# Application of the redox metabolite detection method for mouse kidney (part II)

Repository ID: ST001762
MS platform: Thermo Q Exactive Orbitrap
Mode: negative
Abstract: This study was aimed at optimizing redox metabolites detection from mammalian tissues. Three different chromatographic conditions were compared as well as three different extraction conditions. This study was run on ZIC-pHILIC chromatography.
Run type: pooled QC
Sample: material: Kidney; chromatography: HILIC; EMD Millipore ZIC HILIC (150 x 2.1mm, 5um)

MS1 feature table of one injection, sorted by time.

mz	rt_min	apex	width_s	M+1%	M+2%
251.052	9.46	3.6e5	24	-	-
341.109	9.46	3.0e5	14	20	-
535.027	9.46	2.0e5	25	-	-
299.136	9.46	9.7e4	19	-	-
358.128	9.46	8.8e4	10	-	-
359.121	9.46	8.3e4	8	-	-
349.042	9.49	3.7e5	26	-	-
172.958	9.49	2.0e5	18	-	-
223.109	9.49	1.4e5	10	-	-
297.883	9.49	1.2e5	6	-	-
295.885	9.49	1.1e5	10	-	-
189.004	9.49	9.4e4	12	-	-
166.054	9.51	2.1e5	79	-	-
478.069	9.51	1.6e5	10	8	-
306.083	9.51	1.2e5	7	-	-
267.099	9.51	1.1e5	12	-	-
256.236	9.51	1.1e5	31	-	-
217.083	9.54	5.0e5	12	-	-
78.959	9.54	4.8e5	6	-	-
344.060	9.54	2.5e5	10	-	-
366.068	9.54	2.2e5	24	-	-
321.047	9.54	1.8e5	19	26	-
200.056	9.54	1.5e5	18	-	-
142.999	9.54	1.2e5	10	-	-
380.063	9.54	1.1e5	13	30	-
199.025	9.54	8.7e4	16	-	-
370.137	9.56	1.1e5	10	-	-
261.109	9.56	5.6e5	16	17	-
353.054	9.56	5.4e5	15	-	-
206.031	9.56	1.5e5	27	-	-
208.020	9.56	1.3e5	9	-	-
331.093	9.56	1.1e5	22	-	-
191.056	9.56	9.9e4	6	-	-
366.042	9.56	9.2e4	6	-	-
293.043	9.58	2.0e5	10	-	-
131.035	9.59	4.7e5	18	-	-
394.966	9.59	3.8e5	4	9	-
103.999	9.59	2.0e5	50	-	-
286.003	9.59	1.6e5	9	-	-
353.029	9.59	1.2e5	6	-	-
257.982	9.59	1.2e5	3	-	-
224.083	9.59	8.8e4	7	-	-
360.056	9.59	8.5e4	12	-	-
250.020	9.59	8.2e4	9	-	-
143.046	9.59	8.1e4	9	-	-
374.054	9.61	1.0e5	12	-	-
376.043	9.61	9.2e4	9	12	-
403.149	9.61	7.8e4	12	-	-
338.073	9.61	5.2e5	12	-	-
337.063	9.61	3.8e5	9	-	-
382.101	9.61	3.4e5	11	15	11
333.077	9.61	2.5e5	34	-	-
497.163	9.61	2.2e5	9	-	-
166.029	9.61	2.0e5	13	-	-
285.002	9.61	1.9e5	7	-	-
356.976	9.61	1.8e5	10	-	-
177.040	9.61	1.6e5	15	-	-
116.960	9.61	1.4e5	24	-	-
313.004	9.61	1.3e5	4	-	-
186.026	9.61	1.3e5	12	-	-
287.017	9.61	1.2e5	3	-	-
311.169	9.61	1.2e5	7	-	-
465.046	9.61	9.7e4	10	-	-
162.041	9.61	9.0e4	10	-	-
280.020	9.64	3.5e5	7	-	-
350.073	9.64	2.3e5	12	-	-
323.062	9.64	1.9e5	15	-	-
237.125	9.64	1.7e5	29	-	-
348.024	9.64	1.6e5	10	-	-
322.078	9.64	1.4e5	22	-	-
292.068	9.64	1.4e5	9	-	-
483.147	9.64	1.1e5	6	10	-
146.093	9.64	1.1e5	12	-	-
169.031	9.64	9.5e4	10	-	-
317.064	9.64	9.3e4	4	-	-
406.149	9.64	9.1e4	10	-	-
210.034	9.64	8.1e4	16	-	-
266.940	9.64	8.0e4	9	-	-
272.089	9.66	9.9e5	44	-	-
130.051	9.66	2.7e5	15	-	-
127.999	9.66	2.4e5	50	-	-
330.131	9.66	2.3e5	9	-	-
188.963	9.66	2.1e5	13	-	-
184.002	9.66	1.8e5	16	-	-
372.971	9.66	1.6e5	10	-	-
232.083	9.66	1.5e5	12	-	-
319.079	9.66	1.4e5	8	-	-
384.088	9.66	1.2e5	9	-	-
334.075	9.66	1.1e5	11	-	-
390.982	9.66	1.1e5	15	-	-
241.217	9.66	1.1e5	6	-	-
325.185	9.66	1.0e5	25	-	-
408.079	9.66	1.0e5	15	-	-
488.163	9.66	8.9e4	10	-	-
568.111	9.66	8.7e4	12	-	-
225.099	9.69	9.9e5	13	10	-
333.068	9.69	9.0e5	31	-	-
104.035	9.69	7.5e5	18	-	-
426.065	9.69	5.1e5	13	21	26
202.004	9.69	4.6e5	16	-	-
335.074	9.69	4.0e5	11	-	-
152.060	9.69	3.8e5	16	-	-
389.013	9.69	2.7e5	12	-	-
258.038	9.69	2.6e5	9	-	-
326.042	9.69	1.4e5	10	-	-
419.108	9.69	1.4e5	7	-	-
627.125	9.69	1.3e5	13	40	-
318.023	9.69	1.3e5	10	-	-
331.050	9.69	1.3e5	10	-	-
265.148	9.69	1.2e5	10	-	-
557.082	9.69	1.1e5	16	-	-
107.934	9.69	8.1e4	6	-	-
415.146	9.69	8.0e4	16	-	-
499.141	9.69	7.9e4	9	-	-
264.109	9.70	2.2e5	15	-	-
383.084	9.71	8.9e5	10	-	-
546.128	9.71	5.5e5	9	18	-
560.082	9.71	5.5e5	10	10	-
361.102	9.71	3.6e5	9	-	-
320.063	9.71	3.5e5	17	19	-
380.048	9.71	2.3e5	21	-	-
229.959	9.71	2.1e5	15	-	-
187.025	9.71	2.0e5	12	-	-
273.092	9.71	1.8e5	4	-	-
405.066	9.71	1.4e5	10	-	-
247.039	9.71	1.2e5	23	-	-
276.073	9.71	1.2e5	12	-	-
320.011	9.71	9.5e4	4	-	-
388.015	9.71	8.7e4	6	-	-
536.186	9.71	8.1e4	7	-	-
323.048	9.71	8.1e4	3	-	-
522.171	9.73	2.3e5	9	26	-
146.051	9.73	7.6e5	13	-	-
390.081	9.73	5.9e5	14	15	-
147.043	9.73	5.8e5	15	-	-
146.054	9.73	4.1e5	13	-	-
214.057	9.73	2.5e5	15	-	-
277.057	9.73	2.0e5	19	-	-
406.076	9.73	1.5e5	10	-	-
133.014	9.73	1.4e5	27	-	-
251.004	9.73	1.3e5	8	-	-
140.012	9.73	1.3e5	16	-	-
267.072	9.73	1.2e5	10	-	-
301.966	9.73	1.1e5	9	-	-
234.026	9.73	9.7e4	18	-	-
267.066	9.73	8.7e4	4	-	-
441.041	9.73	8.5e4	9	-	-
399.060	9.73	7.8e4	9	-	-
75.009	9.76	9.6e5	16	-	-
423.030	9.76	6.6e5	14	15	2
155.000	9.76	5.1e5	6	-	-
260.089	9.76	4.1e5	11	-	-
451.087	9.76	3.7e5	9	18	-
335.003	9.76	1.9e5	3	-	-
142.051	9.76	1.7e5	13	-	-
313.058	9.76	1.4e5	7	40	-
247.094	9.76	1.4e5	16	-	-
279.537	9.76	1.2e5	10	-	-
241.217	9.76	1.2e5	6	-	-
112.987	9.76	1.0e5	7	-	-
94.993	9.76	1.0e5	10	-	-
261.073	9.76	7.9e4	13	-	-
381.981	9.76	7.9e4	4	-	-
146.040	9.78	5.2e5	7	-	-
301.066	9.78	4.2e5	9	17	-
224.023	9.78	3.1e5	11	-	-
308.062	9.78	1.7e5	9	-	-
88.004	9.78	1.5e5	38	-	-
215.046	9.78	1.5e5	13	-	-
146.018	9.78	1.4e5	19	-	-
351.094	9.78	1.4e5	9	-	-
612.173	9.78	1.2e5	10	14	-
144.111	9.78	1.1e5	6	-	-
523.099	9.78	1.0e5	17	-	-
254.078	9.78	8.9e4	4	-	-
275.041	9.78	8.4e4	7	-	-
328.015	9.78	7.8e4	4	-	-
329.112	9.80	5.5e5	10	-	-
236.031	9.81	6.2e5	14	9	-
161.046	9.81	5.6e5	16	-	-
435.078	9.81	3.4e5	13	22	-
482.540	9.81	2.6e5	14	-	-
458.903	9.81	2.0e5	35	-	-
718.115	9.81	1.9e5	13	-	-
492.027	9.81	1.2e5	12	51	-
152.996	9.81	1.2e5	9	-	-
339.057	9.81	1.1e5	3	-	-
341.975	9.81	9.9e4	7	-	-
397.115	9.83	9.3e5	9	10	-
116.047	9.83	6.9e5	16	-	-
278.529	9.83	5.7e5	10	22	-
369.068	9.83	3.3e5	10	12	-
214.039	9.83	3.3e5	15	-	-
525.037	9.83	3.3e5	12	-	-
686.125	9.83	3.3e5	10	-	-
133.027	9.83	2.6e5	15	-	-
397.130	9.83	2.6e5	12	-	-
318.060	9.83	2.4e5	5	-	-
156.030	9.83	2.3e5	12	-	-
213.982	9.83	2.3e5	51	-	-
